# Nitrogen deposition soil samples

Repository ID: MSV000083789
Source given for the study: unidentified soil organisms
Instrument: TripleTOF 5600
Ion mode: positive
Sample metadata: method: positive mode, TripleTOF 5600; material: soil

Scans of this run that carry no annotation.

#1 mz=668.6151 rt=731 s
265.2484 11
266.2419 6
282.2841 7
286.2838 4
367.3817 7
384.3365 6
385.3377 5
385.4189 5
386.3426 9
387.3489 27
392.3731 5
402.3582 10
404.3752 7
632.5850 7
632.6108 9
632.6318 9
650.6141 100
650.6658 20

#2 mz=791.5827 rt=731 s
90.0932 2
129.1395 1
283.0250 3
313.2790 3
341.3154 2
666.5662 3
666.6068 13
668.6062 1
684.6301 5
702.6239 11
706.6382 2
723.6027 100
774.3842 1
774.4275 8

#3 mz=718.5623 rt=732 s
105.0701 1
117.0708 1
131.0853 2
164.0931 2
355.2993 5
367.2991 2
384.3261 42
401.3524 34
665.5950 100
683.6055 21
701.6166 47
718.5582 12

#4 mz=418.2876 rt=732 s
46.0678 61
55.0557 9
83.0525 16
101.0602 26
111.0448 55
129.0539 51
135.0796 7
147.0629 5
183.1004 29
191.0976 4
201.1112 100
219.1290 3
255.1613 3
311.1439 9
329.1522 4
329.1643 14
401.1843 4
401.2099 66

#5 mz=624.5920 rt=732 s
272.2635 4
286.2777 2
322.3448 1
334.3472 8
352.3591 11
374.2491 1
565.5578 2
588.5768 9
606.4380 3
606.4635 2
606.5115 1
606.5816 100
607.5919 4
624.5831 53

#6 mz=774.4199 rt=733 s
74.0974 42
384.3279 28
401.3522 28
429.3862 5
665.5980 94
667.6127 9
683.5789 7
683.6093 32
685.6047 14
689.6129 5
693.5992 10
693.6293 28
701.6078 100
711.6353 5
711.6627 5
715.6575 5
729.6119 5
729.6503 15

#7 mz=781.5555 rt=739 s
195.0368 2
381.3823 3
382.3865 4
395.1851 2
521.4763 3
521.4997 4
645.6038 2
645.6388 2
646.6227 25
664.6268 4
664.6603 3
681.6564 3
682.6156 3
682.6556 21
682.6982 2
723.5988 100
724.6187 2
781.5596 31

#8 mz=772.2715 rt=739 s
147.0653 15
207.0303 27
221.0840 93
281.0493 27
281.0632 18
295.1019 52
369.1156 17
369.1268 34
384.3210 29
414.3712 24
431.3981 23
667.6204 30
685.6130 22
687.6354 32
695.6391 100
704.6295 13
713.6775 32
772.2761 89

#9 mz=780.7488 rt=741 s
100.1139 5
335.1232 4
364.3578 6
381.3846 14
409.1913 2
409.2112 2
507.4448 6
516.2081 2
591.5106 7
645.6221 100
645.6983 8
663.6281 37
665.6572 4
681.6489 72
682.6328 7
720.4741 4
723.6039 19
780.7377 16

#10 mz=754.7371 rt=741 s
74.0974 5
107.0495 6
363.2720 12
381.3801 12
381.3966 12
645.5922 11
645.6319 82
663.6381 38
681.6427 100

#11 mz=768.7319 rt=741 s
83.0860 2
100.1129 14
102.1290 2
386.3400 40
403.3810 39
669.6019 9
669.6329 78
669.6817 22
681.6448 3
768.7276 100

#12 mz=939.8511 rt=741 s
353.2794 1
384.3242 19
386.3224 4
401.3506 25
639.5884 7
665.6011 100
665.6611 5
683.5922 2
683.6137 13
683.6524 2
921.8133 3
921.8481 14
939.8391 82

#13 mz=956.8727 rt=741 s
355.3105 5
375.3379 2
384.3253 35
401.3565 34
639.5902 5
665.5955 100
683.6041 11
683.6325 2
921.8156 12
921.8578 21
939.8292 48
939.8609 56
939.8922 4

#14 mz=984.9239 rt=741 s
384.3242 40
385.3283 15
401.3494 55
665.5733 31
665.5995 100
666.5577 17
666.5958 98
666.6321 17
667.5942 14
667.6268 17
683.6091 27
684.6155 17
939.8250 33
939.8635 22
948.8503 28
966.8481 25
966.9064 26
967.8647 53

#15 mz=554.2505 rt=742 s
73.0483 3
80.0487 100
107.0465 12
145.0588 19
165.0836 10
204.1025 17
207.0315 39
223.0583 12
267.0051 32
281.0596 7
355.0483 22

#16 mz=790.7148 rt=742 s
90.0912 7
107.0685 5
122.0961 100
123.1208 5
201.1069 6
384.3175 34
401.3505 33
402.3509 3
601.5344 4
665.5880 94
665.6434 4
669.6159 20
683.6284 30
701.6208 42
705.6318 20
723.5775 8
773.3895 4
790.7035 9

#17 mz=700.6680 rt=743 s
105.0709 3
131.0864 2
355.3003 5
358.3017 3
383.3134 2
384.3257 53
386.3458 17
400.3392 2
401.3501 45
402.3571 3
403.3691 6
641.5851 3
664.5883 4
665.5985 100
669.6276 10
682.6395 5
683.6069 24
700.6675 5

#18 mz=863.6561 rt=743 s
116.9682 7
134.9813 3
195.0367 100
395.1900 1
692.6434 2
723.6053 2
863.6547 73

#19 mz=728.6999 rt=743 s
60.0831 1
105.0714 5
384.3290 4
386.3427 100
403.3694 39
647.6375 3
665.5809 2
665.6053 2
665.6547 2
669.6300 100
670.6296 1
683.6605 4
728.7011 54

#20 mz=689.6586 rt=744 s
106.0750 6
107.0776 2
386.3461 7
387.3383 23
387.3828 2
388.3332 2
388.3536 36
389.3455 30
403.3655 7
404.3574 11
404.3948 4
405.3622 14
406.3911 7
653.5919 6
671.6586 5
672.5894 3
672.6420 100
689.6577 18

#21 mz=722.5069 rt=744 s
89.0681 2
100.1127 5
147.0838 12
332.2336 13
381.4051 21
403.3494 29
495.2732 24
649.6489 58
649.6805 18
663.4506 31
663.6404 56
664.4569 19
669.6121 25
689.6009 38
689.6388 25
705.4489 13
722.5105 100

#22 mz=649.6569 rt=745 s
83.0839 1
100.1121 10
117.1370 1
267.2662 1
284.3025 1
355.3881 1
366.3682 13
383.3966 52
411.4232 1
632.4785 1
649.6526 100

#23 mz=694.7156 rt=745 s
100.1119 3
117.1411 3
280.2672 1
366.3677 7
366.3823 1
383.3976 33
631.6564 2
649.6602 100
676.6203 18
676.6754 3

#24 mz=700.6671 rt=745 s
117.0732 3
131.0882 3
355.3052 6
383.4021 9
384.3272 47
386.3372 6
386.3532 4
401.3570 31
403.3715 10
641.6064 3
649.6401 3
664.5901 7
664.6107 7
665.5949 100
665.6354 9
669.6316 12
682.6135 6
683.6013 35

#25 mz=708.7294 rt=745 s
366.3564 3
366.3889 1
381.3858 2
383.3978 32
386.3455 3
403.3561 1
439.2032 2
649.6545 100
649.7076 5
663.4648 4

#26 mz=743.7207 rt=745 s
74.0971 72
383.3925 51
383.4246 16
384.3292 12
384.3458 12
385.3405 12
386.3241 8
401.3673 28
665.6012 26
666.5961 71
667.5944 69
670.6257 39
685.6043 5
685.6617 21
708.5601 16
708.5998 100
708.6276 63
708.6673 11

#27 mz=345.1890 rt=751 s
83.0513 3
111.0450 4
155.0710 10
173.0818 12
328.0923 9
345.1875 100

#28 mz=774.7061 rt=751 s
74.0981 30
384.3204 37
401.3463 11
412.3633 9
429.3796 7
665.5906 100
683.6087 17
684.6099 3
693.6011 21
693.6319 12
701.5685 6
701.6024 22
701.6232 48
706.6328 9
711.6239 3
729.6165 6
729.6500 9
774.7018 94

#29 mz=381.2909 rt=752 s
77.0421 10
91.0540 3
94.0648 62
136.1112 31
213.1005 66
255.1467 88
297.1925 100
339.2405 73
381.2888 57

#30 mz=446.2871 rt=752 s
46.0682 8
74.0963 23
80.0514 4
86.1024 15
446.2916 100

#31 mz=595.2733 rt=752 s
205.1026 1
595.2720 100

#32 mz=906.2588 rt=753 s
73.0479 1
147.0661 2
207.0324 4
221.0846 11
267.0027 4
281.0518 12
295.1021 4
341.0188 14
355.0703 33
369.1223 1
400.9870 2
415.0377 5
429.0895 42
489.0515 1
503.1028 2
724.5995 2
889.2440 2
906.2562 100

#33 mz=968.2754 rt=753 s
80.0499 100
281.0568 21
341.0164 36
355.0584 39
355.0879 16
402.3550 11
429.0798 13
665.6096 46
666.5783 18
666.6130 11
667.6100 48
667.6436 21
668.6047 59
668.6213 14
684.6146 14
906.2687 12
949.8861 9
950.8571 34

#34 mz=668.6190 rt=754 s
105.0676 2
195.0360 2
245.2355 3
262.2516 12
263.2344 3
280.2621 12
298.2740 10
370.3658 8
384.3969 3
386.3425 3
387.3509 6
602.5900 2
614.5898 3
632.5938 27
650.6084 100
650.6619 6
651.6034 5
668.6105 88

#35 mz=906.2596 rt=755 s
73.0483 2
147.0662 3
207.0325 4
221.0849 10
267.0019 3
281.0511 13
295.1051 3
326.9704 2
341.0203 18
355.0717 35
369.1196 1
400.9794 2
415.0391 4
429.0894 48
489.0603 2
503.1046 4
889.2375 2
906.2567 100

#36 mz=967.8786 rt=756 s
384.3253 15
386.3406 19
401.3517 16
403.3685 13
665.5963 2
667.6125 100
668.6143 2
949.8667 18
967.8775 82

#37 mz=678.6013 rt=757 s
89.0595 1
133.0841 3
147.0809 1
177.1080 2
181.0870 1
191.1132 1
207.1009 2
247.2058 1
291.2360 2
535.5074 2
619.5458 1
643.6039 2
660.6344 3
661.2888 2
661.4432 1
678.5941 100

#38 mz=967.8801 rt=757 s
367.2935 1
384.3251 13
386.3424 15
401.3528 15
403.3678 15
665.5863 2
667.6128 100
668.6094 1
668.6434 1
949.8643 16
967.8791 82

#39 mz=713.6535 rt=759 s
105.0708 9
355.3078 10
384.3104 12
384.3355 21
386.3625 8
401.3591 37
412.3574 10
414.3706 100
431.3974 13
431.4185 13
668.6218 11
668.6802 24
678.5547 12
682.6774 8
695.6364 82
695.6579 42
697.6811 11
713.6520 86

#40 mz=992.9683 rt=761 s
364.3589 1
366.3622 1
381.3808 5
383.3952 3
383.4070 1
645.6378 2
647.6451 72
897.9134 1
929.8842 12
929.9559 1
947.9072 100
992.9656 2

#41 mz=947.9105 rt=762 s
100.1127 1
364.3435 1
364.3619 1
366.3727 2
381.3826 6
383.4012 6
645.6265 3
647.6424 92
648.6407 2
929.8926 12
947.9042 100

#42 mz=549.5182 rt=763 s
74.0975 1
289.1984 3
549.5118 100

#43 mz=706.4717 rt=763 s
123.1020 3
155.0713 3
173.0797 6
205.1057 7
291.2353 4
577.5031 6
621.4382 17
621.4673 29
670.6111 12
689.2744 18
689.2981 48
706.4627 100

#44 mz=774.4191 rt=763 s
74.0988 28
384.3249 20
401.3558 27
412.3557 8
429.3833 6
655.2828 5
665.5717 16
665.6041 87
683.5891 15
683.6147 17
685.5878 9
689.5745 7
689.6445 5
693.6242 21
701.6179 100
706.5972 5
729.6606 12
774.4182 20

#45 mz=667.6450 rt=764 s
100.1118 5
105.0695 6
264.2664 4
282.2742 3
300.2898 7
355.2947 3
366.3734 3
381.3837 3
382.3893 6
383.3796 8
384.3227 13
384.4077 8
386.3404 20
401.3537 11
403.3702 11
647.6347 4
649.6450 98
667.6456 100

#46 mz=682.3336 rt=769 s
100.1126 5
101.1155 1
364.3547 6
365.3577 4
381.3859 19
382.3853 25
619.6171 2
637.6251 2
645.6141 2
645.6390 5
646.6311 100
646.6897 1
663.6301 1
664.6378 29
664.6826 3
665.4889 2

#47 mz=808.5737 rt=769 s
100.1115 1
122.0957 2
364.3558 2
365.3779 3
381.3698 2
381.3812 15
382.3864 30
548.5488 3
621.4424 4
646.6295 22
646.6641 4
709.6713 3
723.5995 100
791.5163 4
808.5798 4

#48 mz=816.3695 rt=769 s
121.0652 27
163.0800 24
622.6418 62
723.5762 100
816.3688 18

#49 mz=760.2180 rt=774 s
281.0520 1
355.2991 3
367.2986 2
384.3247 36
401.3506 32
665.5948 100
683.6044 22
697.6584 1
701.6158 61

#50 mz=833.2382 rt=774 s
147.0704 7
221.0718 4
221.0852 9
281.0496 20
282.0342 4
282.0502 22
342.0241 5
355.0694 41
356.0703 45
367.3076 5
384.3279 37
401.3407 17
401.3663 5
577.1235 6
665.5809 8
665.6196 8
666.5936 22
833.2385 100

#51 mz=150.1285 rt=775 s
42.0430 3
65.0429 1
77.0386 20
79.0549 22
80.0516 3
91.0570 13
106.0644 16
107.0741 20
120.0838 20
121.0873 41
132.0742 4
134.0959 100
135.1044 76
150.1265 74

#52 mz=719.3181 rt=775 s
105.0707 1
131.0861 1
355.2991 1
356.3046 2
367.2912 2
368.3043 1
384.3266 18
385.3296 26
401.3519 17
402.3556 18
664.5010 1
665.5969 6
666.5976 100
683.6228 2
684.6069 19
701.6183 3
702.6205 52
719.3217 10

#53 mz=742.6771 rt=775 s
74.0984 9
381.3812 13
382.3881 18
384.3274 73
385.3303 30
386.3423 29
401.3532 45
403.3637 6
414.3949 8
607.3884 10
646.6273 10
647.6152 17
647.6505 38
661.6234 14
665.5823 50
665.6155 77
666.5985 26
683.6538 100

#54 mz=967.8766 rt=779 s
355.3037 2
384.3247 23
386.3374 2
401.3513 26
403.3661 1
665.5955 100
666.5999 2
667.6137 10
683.6023 15
949.8635 20
967.8776 87

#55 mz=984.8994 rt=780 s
384.3246 18
385.3245 2
401.3499 24
402.3539 3
665.5940 100
666.5948 17
667.6107 6
683.6028 12
684.6053 3
949.8549 19
966.8539 4
966.8840 3
967.8744 98
968.8709 1

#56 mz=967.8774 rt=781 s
355.3027 2
367.3020 1
384.3257 25
386.3407 1
401.3518 28
403.3688 1
665.5955 100
666.5983 2
667.6100 7
683.6024 15
949.8656 18
967.8772 89

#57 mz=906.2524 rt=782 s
147.0672 5
173.0812 6
207.0302 9
221.0830 14
281.0542 23
295.1059 6
326.9728 8
341.0180 35
355.0697 71
415.0410 7
429.0912 100
503.1186 4
723.5915 11
724.6049 39
830.4639 7
889.2269 7
889.4125 15
889.4353 5

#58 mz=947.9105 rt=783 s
100.1121 1
364.3608 3
381.3833 9
383.4037 1
627.6313 1
645.6276 71
647.6449 10
663.6398 13
929.8967 12
947.9116 100

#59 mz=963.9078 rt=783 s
100.1146 2
381.3706 4
381.3906 8
386.3310 7
399.3338 3
414.3648 2
414.3799 8
645.6272 100
663.6092 5
663.6362 10
663.6600 6
927.8475 1
927.8755 7
945.8787 22

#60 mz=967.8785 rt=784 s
355.2950 1
384.3250 23
386.3362 2
401.3513 29
403.3671 1
645.6193 1
665.5938 100
667.6064 13
683.6021 11
949.8624 20
967.8795 84

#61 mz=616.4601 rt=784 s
45.0408 4
85.1016 10
89.0540 4
89.0618 6
177.1067 11
599.4189 21
616.4599 100

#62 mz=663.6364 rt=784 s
100.1140 9
190.1034 3
364.3333 11
364.3670 7
381.3821 38
495.2801 4
645.5947 9
645.6169 72
645.6409 100
645.6776 14

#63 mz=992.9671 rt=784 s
381.3880 4
645.6246 25
645.6589 7
647.6153 5
647.6602 1
663.6421 13
663.6654 3
929.8887 8
929.9019 10
929.9323 4
947.9012 100
947.9609 6

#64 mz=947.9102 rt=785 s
100.1134 1
355.3121 1
364.3519 1
364.3698 2
367.3186 2
381.3875 6
384.3272 12
401.3539 3
645.6293 61
647.6552 2
663.6429 14
663.6825 1
665.5903 3
665.6359 2
681.6404 2
929.9050 12
929.9468 2
947.9103 100

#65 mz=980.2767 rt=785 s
147.0657 3
207.0342 5
221.0851 9
266.9967 3
281.0489 19
295.1032 5
341.0196 10
355.0694 17
369.1324 3
381.3896 6
415.0392 8
429.0892 29
503.1057 26
645.6037 9
645.6349 13
647.6368 3
947.8790 2
980.2776 100

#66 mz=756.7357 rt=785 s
105.0693 4
382.3855 4
384.3207 6
386.3412 42
401.3510 4
403.3471 2
403.3683 15
414.3705 49
431.3964 13
639.5898 17
647.6383 3
665.6512 3
683.6147 3
683.6599 8
693.6078 2
697.6558 100
698.6572 6
756.7319 96

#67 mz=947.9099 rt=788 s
100.1116 1
364.3590 3
381.3851 9
645.5776 2
645.6275 71
647.6436 10
663.6389 13
929.8806 5
929.9133 5
929.9498 3
947.9110 100

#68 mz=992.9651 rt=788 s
100.1128 2
364.3533 3
381.3845 10
381.4111 1
645.6284 80
647.6329 11
663.6324 19
929.9016 6
929.9305 6
947.8381 3
947.9051 100
947.9518 3
992.9736 8

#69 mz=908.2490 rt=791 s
73.0491 3
147.0648 3
221.0838 4
281.0491 8
295.1081 6
341.0214 8
342.0236 4
343.0133 8
355.0668 11
355.0817 3
356.0724 6
357.0611 3
357.0713 9
429.0943 16
430.0919 8
431.0819 16
823.4061 9
908.2514 100

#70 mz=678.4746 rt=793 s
89.0598 9
91.0551 2
100.1147 2
108.0509 5
131.0713 6
133.0858 8
221.1411 5
291.2274 13
291.2476 2
367.3875 9
383.3887 14
394.4013 13
411.4348 27
416.3754 5
549.5043 6
619.5854 3
661.4366 48
678.4787 100

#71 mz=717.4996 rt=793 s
359.3139 25
384.3288 64
385.3231 28
401.3535 49
417.3512 25
640.5845 100
658.5776 37
663.5652 29
663.5894 22
664.5809 44
665.6002 20
668.6172 25
681.5885 84
681.6266 28
682.5945 39
683.6295 23
700.6449 24
717.4932 40

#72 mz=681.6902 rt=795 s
100.1129 6
364.3575 10
381.3847 42
627.6176 2
645.6274 100
646.6337 3
663.6400 27

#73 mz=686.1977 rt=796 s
105.0705 7
355.0740 2
364.3596 3
381.3862 15
384.3263 13
385.3268 24
386.3418 61
387.3461 33
401.3558 9
402.3575 11
403.3689 19
404.3698 10
645.6055 6
645.6340 5
667.6035 8
668.6122 100
669.6285 43
686.1925 9

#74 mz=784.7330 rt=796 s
100.1146 11
122.0939 12
355.2881 5
384.3194 18
385.3418 7
386.3300 16
386.3438 27
386.3639 8
387.3379 15
395.1693 11
395.1945 9
401.3494 12
403.3733 14
667.6091 100
685.6171 21
685.6440 15
724.5862 25
784.7233 46
